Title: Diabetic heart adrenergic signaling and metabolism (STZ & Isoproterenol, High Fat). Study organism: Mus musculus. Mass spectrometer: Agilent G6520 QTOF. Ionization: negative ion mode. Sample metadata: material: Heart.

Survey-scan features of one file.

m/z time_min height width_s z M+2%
346.057 19.85 1.3e5 10 1 3
502.011 19.85 4.0e3 7 1 -
360.073 19.85 3.0e3 10 - -
693.120 19.85 2.8e3 7 1 -
134.048 19.85 1.9e3 10 - -
708.136 19.85 1.4e3 7 - -
234.923 20.02 5.6e3 148 - -
489.279 20.02 1.7e3 120 - -
449.291 20.02 1.5e3 111 - -
112.938 20.07 3.3e3 12 - -
165.021 20.12 1.7e3 8 - -
310.903 20.14 3.6e3 125 - -
121.030 20.14 2.5e3 9 - -
366.891 20.15 1.8e3 45 - -
292.892 20.17 6.3e3 148 - -
364.890 20.17 3.5e3 63 - -
257.925 20.34 1.5e3 99 - -
233.925 20.39 6.7e3 148 - -
288.911 20.45 6.8e3 134 - -
232.925 20.52 3.8e4 150 - -
210.932 20.55 4.0e3 122 - -
370.870 20.55 1.5e3 62 - -
286.913 20.62 1.3e4 149 - -
294.890 20.63 1.4e3 32 - -
293.892 20.67 1.5e3 74 - -
366.889 20.72 1.7e3 81 - -
311.905 20.72 1.5e3 52 - -
725.107 20.82 1.7e3 10 1 -
362.051 20.83 8.9e4 11 1 3
384.033 20.83 9.6e3 12 1 -
420.009 20.83 2.7e3 8 - -
440.029 20.83 2.0e3 12 - -
422.009 20.85 1.4e3 12 - -
400.002 20.87 1.4e3 10 - -
176.896 20.95 5.3e3 12 1 9
116.931 20.95 4.9e3 12 - -
195.906 20.95 4.0e3 11 - -
350.861 20.95 3.8e3 16 1 38
196.905 20.95 3.4e3 54 - -
194.907 20.97 2.2e4 15 - -
272.884 20.97 1.3e4 19 - -
134.895 20.97 6.5e3 13 - -
273.883 20.97 3.3e3 16 - -
136.893 20.97 2.6e3 12 - -
274.882 20.98 3.0e3 39 1 -
270.899 20.98 1.4e3 19 - -
364.890 21.21 3.3e3 64 - -
335.903 21.23 1.4e3 43 - -
214.915 21.26 3.1e3 151 - -
122.968 21.33 1.9e3 401 - -
293.892 21.55 1.4e3 50 - -
275.018 21.68 7.2e4 11 1 3
263.006 21.68 1.9e3 55 - -
312.968 21.68 1.8e3 11 - -
297.000 21.70 1.2e4 11 1 -
316.973 21.70 1.8e3 10 - -
551.043 21.70 1.8e3 9 - -
176.902 21.70 1.6e3 17 - -
116.959 21.70 1.5e3 12 - -
177.040 21.70 1.4e3 13 - -
116.957 21.86 1.5e3 9 - -
173.004 21.98 5.1e3 14 - -
293.998 21.99 8.0e3 17 - -
87.010 21.99 1.7e3 14 - -
191.020 22.01 1.4e5 16 1 2
197.040 22.01 2.8e4 16 - -
116.026 22.01 6.2e3 17 - -
129.020 22.01 5.5e3 16 - -
411.079 22.01 5.2e3 15 - -
147.031 22.01 2.3e3 15 - -
85.031 22.01 2.1e3 12 - -
300.018 22.01 1.9e3 16 - -
134.040 22.01 1.4e3 7 - -
372.972 22.03 4.8e4 18 1 11
294.994 22.03 3.0e4 17 1 7
378.992 22.03 9.6e3 19 1 -
450.949 22.03 8.3e3 20 - -
301.015 22.03 6.6e3 17 1 8
111.010 22.04 3.0e4 16 1 -
377.995 22.04 2.8e3 19 - -
449.953 22.04 2.1e3 20 - -
371.975 22.06 1.2e4 18 - -
425.094 22.06 2.1e3 16 - -
742.068 22.09 7.0e4 12 1 8
620.021 22.09 4.8e4 12 1 6
764.050 22.09 1.7e4 12 1 7
642.003 22.09 3.3e3 12 1 -
663.985 22.09 2.5e3 13 1 -
452.949 22.09 1.6e3 20 - -
309.508 22.11 3.4e3 12 2 -
451.950 22.11 2.2e3 18 - -
780.023 22.11 2.0e3 14 1 -
456.969 22.14 1.7e3 20 1 -
528.926 22.14 1.6e3 23 1 30
206.968 22.24 1.5e3 8 - -
194.911 22.26 4.0e3 33 - -
184.986 22.26 3.1e3 10 - -
156.946 22.36 1.7e3 183 - -
196.976 22.36 1.5e3 8 - -
287.912 22.56 1.9e3 42 - -
310.903 22.61 3.3e3 38 - -
366.890 22.62 1.6e3 34 - -
259.922 22.69 1.9e3 134 - -
364.890 22.72 2.9e3 39 - -
116.961 22.76 2.1e3 135 - -
478.885 22.86 2.2e3 13 1 -
148.965 22.87 5.4e3 11 - -
324.935 22.87 3.5e3 12 - -
174.956 22.87 2.5e3 58 - -
166.976 22.89 1.5e4 10 1 22
322.931 22.89 1.1e4 12 1 -
78.960 22.89 9.1e3 10 - -
156.940 22.89 5.2e3 7 - -
226.943 22.89 4.8e3 11 - -
334.958 22.89 2.0e3 6 - -
150.969 22.89 1.4e3 8 - -
244.953 22.91 5.5e3 10 1 28
234.919 22.92 5.6e3 10 - -
400.908 22.92 5.2e3 13 1 35
382.897 22.92 1.6e3 12 1 34
366.889 23.14 1.6e3 115 - -
338.897 23.40 1.9e3 139 - -
292.892 23.44 6.0e3 241 - -
335.903 23.44 2.0e3 175 - -
156.947 23.49 1.9e3 214 - -
337.899 23.55 1.9e3 91 - -
272.884 23.64 4.2e3 218 - -
463.976 23.64 1.8e3 11 - -
346.058 23.65 1.5e3 10 - -
426.023 23.67 1.1e5 10 1 3
448.004 23.67 1.1e4 11 1 5
503.999 23.67 3.3e3 12 1 -
581.975 23.67 1.9e3 8 1 -
408.012 23.67 1.5e3 11 - -
194.911 23.68 4.1e3 29 1 -
534.811 23.68 1.9e3 24 1 -
395.868 23.68 1.5e3 58 - -
397.866 23.70 1.7e3 77 - -
174.957 23.77 2.4e3 96 - -
350.861 23.77 1.5e3 98 - -
116.957 23.80 1.7e3 10 - -
311.907 23.82 1.4e3 93 - -
338.990 23.85 2.7e4 12 1 4
360.971 23.85 6.2e3 10 1 -
337.900 23.85 2.3e3 170 - -
345.010 23.87 6.5e3 12 - -
274.882 23.87 2.2e3 226 - -
207.070 24.30 2.7e3 269 - -
259.922 24.35 2.1e3 174 - -
314.907 24.40 1.6e3 28 - -
194.917 24.56 2.7e3 12 - -
338.897 24.63 1.7e3 119 - -
116.958 24.68 1.8e3 14 - -
387.552 24.85 3.0e3 19 - -
776.109 24.86 3.2e3 20 1 -
485.981 24.90 1.6e3 14 - -
464.000 24.91 8.4e3 13 - -
442.018 24.93 6.2e4 14 1 4
744.083 24.93 2.4e3 20 1 -
519.996 24.95 2.0e3 14 - -
194.912 24.96 4.5e3 24 - -
396.866 24.98 5.5e3 205 - -
414.548 24.99 4.7e3 14 1 -
456.833 25.01 2.0e3 23 1 -
352.859 25.01 1.6e3 141 - -
808.118 25.03 1.2e5 12 1 12
403.557 25.03 5.3e4 12 2 -
830.099 25.03 1.7e4 12 1 -
263.006 25.03 6.7e3 25 1 12
474.844 25.03 3.8e3 26 - -
832.083 25.03 3.5e3 14 1 -
433.540 25.03 3.1e3 11 2 -
134.048 25.03 3.1e3 13 - -
852.082 25.03 2.7e3 13 1 -
846.070 25.03 2.4e3 13 1 -
534.809 25.03 2.2e3 23 - -
370.869 25.03 1.4e3 68 - -
472.528 25.04 2.3e3 10 - -
395.869 25.04 1.8e3 104 - -
382.551 25.04 1.5e3 13 - -
397.866 25.06 2.1e3 70 - -
415.048 25.06 1.5e3 14 - -
412.825 25.06 1.4e3 18 - -
398.864 25.09 1.6e3 172 - -
350.861 25.13 1.6e3 97 - -
335.902 25.24 2.1e3 10 - -
194.922 25.49 2.5e3 12 - -
173.958 25.61 2.7e3 380 - -
194.913 25.69 3.5e3 8 - -
174.956 25.72 2.4e3 150 - -
352.859 25.72 1.4e3 82 - -
744.083 25.76 1.4e4 11 1 9
766.071 25.76 3.4e3 11 1 -
194.918 25.76 3.1e3 9 - -
371.540 25.77 6.8e3 12 2 -
184.986 25.77 1.9e3 8 - -
426.022 25.81 2.0e3 15 - -
293.891 25.81 1.4e3 48 - -
336.899 25.86 8.1e3 260 - -
966.000 25.86 2.0e3 756 - -
527.971 25.86 1.7e3 22 - -
505.989 25.89 6.7e3 25 1 -
194.907 25.91 2.8e3 9 - -
335.903 25.92 2.1e3 67 - -
314.907 25.92 1.6e3 61 - -
207.069 25.94 2.6e3 15 - -
194.937 25.96 2.1e3 9 - -
154.948 25.97 1.5e4 442 - -
260.920 25.97 1.8e3 165 - -
258.922 26.02 9.7e3 555 - -
136.937 26.02 5.0e3 443 - -
440.873 26.02 1.7e3 78 - -
194.922 26.09 2.4e3 8 - -
172.958 26.11 2.2e4 478 - -
257.925 26.16 2.7e3 383 - -
259.922 26.16 2.0e3 34 - -
312.908 26.22 3.2e3 292 - -
155.948 26.22 2.0e3 199 - -
521.984 26.25 1.6e3 27 - -
194.908 26.30 3.4e3 6 - -
194.913 26.40 3.5e3 6 - -
233.925 26.42 5.6e3 128 - -
486.258 26.44 1.4e3 17 - -
432.264 26.45 2.0e3 29 - -
214.915 26.47 2.8e3 130 - -
473.283 26.49 1.8e3 27 - -
581.361 26.49 1.4e3 9 - -
663.359 26.50 1.5e3 11 - -
617.349 26.52 2.1e3 28 - -
210.932 26.54 3.6e3 129 - -
416.270 26.54 1.8e3 39 - -
286.913 26.55 1.2e4 129 1 48
607.382 26.55 2.4e3 27 - -
682.350 26.55 1.4e3 8 - -
463.275 26.57 1.5e3 19 - -
515.284 26.57 1.5e3 35 - -
661.370 26.59 1.8e3 22 - -
697.357 26.59 1.7e3 15 1 -
488.284 26.59 1.5e3 22 - -
275.222 26.59 1.4e3 11 - -
247.045 26.60 1.6e3 26 - -
208.935 26.62 7.8e3 134 - -
503.278 26.62 2.0e3 41 - -
635.360 26.62 1.8e3 42 - -
753.379 26.62 1.6e3 20 1 -
234.923 26.64 5.1e3 128 - -
435.284 26.64 1.6e3 51 - -
727.369 26.64 1.5e3 26 - -
663.353 26.64 1.5e3 13 - -
700.384 26.64 1.4e3 19 - -
643.362 26.65 2.1e3 24 - -
275.224 26.65 1.6e3 5 - -
232.925 26.67 3.5e4 130 - -
487.285 26.67 3.4e3 48 - -
449.291 26.67 2.5e3 42 - -
461.279 26.69 3.4e3 49 - -
447.276 26.69 2.5e3 46 - -
459.307 26.69 1.7e3 39 - -
699.382 26.70 2.6e3 23 - -
196.905 26.70 2.3e3 309 - -
591.335 26.70 1.9e3 38 - -
390.254 26.70 1.7e3 47 - -
176.046 26.70 1.4e3 58 - -
433.296 26.72 6.3e3 46 1 -
407.281 26.74 3.8e3 41 - -
489.280 26.74 2.3e3 10 - -
242.176 26.74 1.4e3 11 - -
581.368 26.75 2.3e3 38 - -
309.103 26.75 2.1e3 19 - -
673.365 26.77 2.2e3 31 - -
157.124 26.79 3.5e3 10 1 -
230.988 26.79 1.6e3 13 - -
325.034 26.80 1.1e4 15 1 44
289.058 26.80 9.7e3 14 1 -
211.080 26.82 4.4e4 11 1 6
93.036 26.82 3.2e4 11 1 -
271.101 26.82 1.5e4 11 1 5
59.015 26.82 1.4e4 11 - -
679.218 26.82 2.0e3 9 1 -
563.118 26.82 2.0e3 8 - -
116.962 26.82 1.8e3 81 - -
259.923 26.84 1.6e3 85 - -
447.019 26.84 1.4e3 12 - -
435.279 26.84 1.4e3 12 - -
489.283 26.89 1.6e3 31 - -
171.140 26.90 3.6e3 11 1 -
176.898 26.90 1.7e3 17 - -
248.974 26.92 5.7e3 35 - -
280.983 26.92 1.9e3 10 - -
399.054 26.93 1.7e3 18 1 -
330.980 26.95 3.1e3 6 - -
285.100 27.02 1.5e4 13 1 10
380.978 27.02 4.8e3 8 1 -
444.977 27.02 2.0e3 10 - -
430.975 27.07 5.9e3 7 1 -
494.971 27.07 3.0e3 8 - -
828.991 27.07 1.4e3 300 - -
198.956 27.08 1.8e3 13 - -
176.897 27.10 1.6e3 10 - -
199.171 27.12 1.7e3 12 - -
480.971 27.13 3.2e3 8 1 -
544.967 27.13 1.9e3 8 - -
519.111 27.17 6.6e3 23 - -
521.109 27.17 3.3e3 26 - -
265.149 27.23 1.1e4 8 1 7
520.113 27.23 2.9e3 24 - -
266.152 27.23 1.8e3 11 - -
465.132 27.25 8.2e3 15 - -
227.203 27.27 4.9e3 9 1 -
297.154 27.27 1.5e3 8 - -
983.998 27.28 1.7e3 52 - -
467.134 27.28 1.7e3 21 - -
309.176 27.28 1.5e3 6 1 -
359.120 27.32 2.6e3 18 - -
311.168 27.37 4.3e3 9 1 -
543.101 27.37 3.6e3 18 1 -
241.219 27.37 3.4e3 13 - -
545.107 27.38 1.6e3 17 - -
579.078 27.38 1.4e3 21 1 59
421.228 27.40 1.4e4 9 1 12
445.132 27.40 2.8e3 21 1 -
405.157 27.42 6.9e4 17 1 12
441.134 27.42 5.6e4 17 1 44
465.160 27.42 5.8e3 6 - -
293.180 27.42 4.8e3 10 1 -
427.139 27.42 2.5e3 17 1 -
325.185 27.47 6.0e3 10 1 9
337.208 27.50 1.4e3 11 - -
255.234 27.52 2.0e4 12 1 3
307.196 27.52 2.1e3 10 1 -
339.200 27.58 2.2e3 13 1 -
196.904 27.58 1.8e3 20 - -
269.249 27.60 1.9e3 15 - -
198.955 27.65 2.0e3 193 - -
321.210 27.65 1.4e3 12 - -
263.007 27.75 2.0e3 196 - -
515.153 27.81 2.5e3 27 1 66
479.177 27.85 2.9e3 27 1 -
283.265 27.88 1.5e4 14 1 -
257.926 27.91 1.9e3 22 - -
176.898 27.93 2.0e3 41 - -
176.047 27.95 1.9e3 64 - -
433.296 27.95 1.6e3 48 - -
288.913 27.98 2.3e3 8 - -
234.922 28.21 2.2e3 17 - -
234.924 28.26 1.6e3 90 - -
259.922 28.33 1.5e3 87 - -
331.269 28.36 1.0e4 57 - -
599.233 28.43 9.6e3 30 1 23
635.210 28.46 1.0e4 28 1 60
367.245 28.46 1.9e3 50 - -
391.290 28.49 7.2e3 48 1 11
332.271 28.54 2.8e3 48 - -
195.907 28.56 1.6e3 199 - -
176.898 28.58 2.0e3 254 - -
659.199 28.78 1.6e3 49 - -
723.496 28.87 1.6e3 56 - -
196.905 29.19 1.4e3 46 - -
257.925 29.26 1.8e3 213 - -
329.289 29.31 6.0e3 70 1 -
233.043 29.32 1.4e3 6 - -
247.048 29.34 1.6e3 43 - -
389.310 29.39 3.9e3 74 - -
265.149 29.50 1.8e3 76 - -
233.045 29.75 1.5e3 56 - -
699.496 29.85 1.9e3 237 - -
829.285 29.87 1.7e3 53 - -
793.310 29.94 1.5e3 62 1 40
830.289 29.95 1.5e3 36 - -
259.922 29.99 1.4e3 44 - -
198.957 30.02 1.4e3 12 - -
234.924 30.07 1.5e3 74 - -
247.049 30.43 1.4e3 28 - -
233.045 30.58 1.6e3 28 - -
195.907 30.70 1.4e3 57 - -
259.922 30.80 1.4e3 140 - -
289.059 30.93 1.5e3 78 - -
247.051 31.13 1.6e3 8 - -
247.048 31.21 1.4e3 17 - -
247.048 31.46 1.5e3 6 - -
248.974 31.54 1.5e3 180 - -
232.999 31.71 1.5e3 99 - -
195.907 31.96 1.5e3 46 - -
176.046 32.12 2.5e3 269 - -
233.045 32.16 1.6e3 43 - -
257.924 32.36 1.4e3 20 - -
285.100 32.41 1.4e3 63 - -
176.899 32.47 1.4e3 33 - -
233.001 32.56 1.5e3 18 - -
289.058 32.66 1.5e3 33 - -
195.907 32.74 1.5e3 85 - -
312.909 32.75 1.5e3 34 - -
232.999 32.79 1.5e3 25 - -
176.896 32.97 1.5e3 18 - -
257.925 33.05 1.5e3 72 - -
247.045 33.34 1.4e3 6 - -
247.048 33.50 1.6e3 33 - -
247.049 34.03 1.4e3 11 - -
233.001 34.05 1.6e3 63 - -
247.048 34.69 1.7e3 15 - -
